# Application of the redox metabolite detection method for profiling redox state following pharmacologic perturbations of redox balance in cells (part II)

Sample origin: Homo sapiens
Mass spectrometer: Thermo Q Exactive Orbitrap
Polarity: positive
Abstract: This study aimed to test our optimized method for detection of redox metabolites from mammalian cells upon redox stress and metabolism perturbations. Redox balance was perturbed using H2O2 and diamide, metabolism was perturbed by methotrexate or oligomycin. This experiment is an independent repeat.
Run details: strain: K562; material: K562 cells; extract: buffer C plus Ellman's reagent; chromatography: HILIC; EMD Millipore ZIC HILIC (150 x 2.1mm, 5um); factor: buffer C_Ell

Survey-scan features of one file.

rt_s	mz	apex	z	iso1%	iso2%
481	172.067	1.0e5	-	-	-
481	355.233	7.8e4	-	-	-
481	337.160	7.5e4	-	-	-
481	399.250	6.7e4	-	-	-
481	150.027	5.9e4	-	-	-
481	448.991	5.7e4	-	-	-
481	154.134	5.7e4	-	-	-
481	399.144	5.6e4	-	-	-
481	175.043	5.3e4	-	-	-
481	157.097	5.0e4	-	-	-
481	111.055	4.9e4	-	-	-
483	400.081	6.8e4	-	-	-
483	142.086	5.9e4	-	-	-
483	560.469	5.6e4	-	-	-
483	152.128	5.2e4	-	-	-
485	224.113	2.1e5	-	-	-
485	288.166	9.9e4	-	-	-
485	269.110	7.1e4	-	-	-
487	209.003	1.8e5	-	-	-
487	270.154	1.3e5	-	-	-
487	377.030	1.0e5	-	-	-
487	243.108	1.0e5	-	-	-
487	306.129	1.0e5	-	-	-
487	225.048	8.7e4	-	-	-
487	464.373	8.6e4	-	-	-
487	263.052	8.1e4	-	-	-
487	74.060	5.4e4	-	-	-
487	191.111	4.9e4	-	-	-
489	247.128	7.0e5	1	10	-
489	279.118	3.5e5	-	-	-
489	530.997	3.4e5	-	-	-
489	231.145	3.1e5	-	-	-
489	207.086	2.3e5	-	-	-
489	203.066	1.6e5	-	-	-
489	242.123	1.4e5	-	-	-
489	283.139	1.1e5	-	-	-
489	205.086	9.0e4	-	-	-
489	100.076	8.2e4	-	-	-
489	169.035	7.8e4	-	-	-
489	220.133	4.9e4	-	-	-
492	344.090	1.1e6	1	14	-
492	361.208	2.6e5	-	-	-
492	276.144	1.6e5	-	-	-
492	117.066	1.3e5	-	-	-
492	407.020	1.3e5	-	-	-
492	186.076	1.0e5	-	-	-
492	150.076	1.0e5	-	-	-
492	429.002	1.0e5	-	-	-
492	221.113	9.9e4	-	-	-
492	523.053	8.7e4	-	-	-
492	246.000	8.6e4	-	-	-
492	213.015	8.2e4	-	-	-
492	309.042	7.2e4	-	-	-
492	174.128	5.4e4	-	-	-
492	261.242	5.3e4	-	-	-
492	383.217	4.9e4	-	-	-
492	367.004	4.8e4	-	-	-
494	269.039	9.2e5	-	-	-
494	203.102	7.2e5	1	10	-
494	204.086	5.7e5	-	-	-
494	227.102	4.7e5	-	-	-
494	170.096	3.9e5	-	-	-
494	398.008	3.1e5	-	-	-
494	245.113	2.8e5	-	-	-
494	395.132	2.8e5	1	29	-
494	565.055	1.6e5	-	-	-
494	98.984	9.7e4	-	-	-
494	553.077	9.0e4	-	-	-
494	387.146	8.3e4	-	-	-
494	227.175	7.7e4	-	-	-
496	259.092	1.1e6	1	13	-
496	260.123	2.8e5	-	-	-
496	428.123	1.8e5	-	-	-
496	365.050	1.8e5	-	-	-
496	411.092	1.7e5	-	-	-
496	330.128	1.3e5	-	-	-
496	159.117	1.1e5	-	-	-
496	325.007	1.0e5	-	-	-
496	661.983	9.0e4	-	-	-
496	127.050	8.1e4	-	-	-
496	231.953	7.9e4	-	-	-
496	349.090	7.8e4	-	-	-
496	382.121	6.2e4	-	-	-
498	229.957	8.0e5	-	-	-
498	132.065	6.9e5	-	-	-
498	262.128	4.2e5	-	-	-
498	70.777	3.9e5	-	-	-
498	211.947	3.7e5	-	-	-
498	70.776	2.4e5	-	-	-
498	165.996	1.8e5	-	-	-
498	332.075	1.7e5	-	-	-
498	256.092	1.7e5	-	-	-
498	185.968	1.6e5	-	-	-
498	183.964	1.5e5	-	-	-
498	139.975	1.2e5	-	-	-
498	203.183	1.1e5	-	-	-
498	325.143	9.8e4	-	-	-
498	532.384	9.7e4	-	-	-
498	259.113	8.8e4	-	-	-
500	272.999	8.2e5	1	9	-
